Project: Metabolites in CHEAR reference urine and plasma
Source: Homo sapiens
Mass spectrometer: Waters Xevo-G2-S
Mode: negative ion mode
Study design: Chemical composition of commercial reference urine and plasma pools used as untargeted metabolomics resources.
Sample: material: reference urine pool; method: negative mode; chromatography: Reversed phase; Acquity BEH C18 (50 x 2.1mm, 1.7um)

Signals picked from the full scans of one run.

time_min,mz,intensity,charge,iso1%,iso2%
0.11,318.987,1.3e4,-,-,-
0.11,390.986,8.1e3,-,-,-
0.11,711.047,6.3e3,-,-,-
0.11,651.014,4.4e3,-,-,-
0.12,653.040,5.8e3,-,-,-
0.12,655.035,4.9e3,-,-,-
0.12,571.034,3.9e3,-,-,-
0.14,715.031,6.1e3,-,-,-
0.14,785.044,5.6e3,-,-,-
0.14,647.012,5.2e3,-,-,-
0.14,442.992,4.5e3,-,-,-
0.14,671.016,4.5e3,-,-,-
0.14,979.050,4.4e3,-,-,-
0.14,289.014,4.1e3,-,-,-
0.14,725.050,3.7e3,-,-,-
0.16,441.004,1.0e4,-,-,-
0.16,417.005,7.9e3,-,-,-
0.16,414.994,7.0e3,-,-,-
0.16,483.021,6.3e3,-,-,-
0.16,356.981,5.6e3,-,-,-
0.16,837.045,5.5e3,-,-,-
0.16,713.018,4.3e3,-,-,-
0.16,783.042,4.2e3,-,-,-
0.16,488.990,3.9e3,-,-,-
0.16,853.044,3.9e3,-,-,-
0.17,343.001,9.8e3,-,-,-
0.17,537.025,9.6e3,-,-,-
0.17,292.989,8.3e3,-,-,-
0.17,256.987,8.1e3,-,-,-
0.17,599.027,7.2e3,-,-,-
0.17,701.021,7.1e3,-,-,-
0.17,522.999,6.4e3,-,-,-
0.17,583.044,5.9e3,-,-,-
0.17,793.031,5.8e3,-,-,-
0.17,325.016,4.4e3,-,-,-
0.17,273.023,4.0e3,-,-,-
0.17,589.002,4.0e3,-,-,-
0.19,286.994,1.1e4,-,-,-
0.19,321.001,9.9e3,-,-,-
0.19,312.997,9.7e3,-,-,-
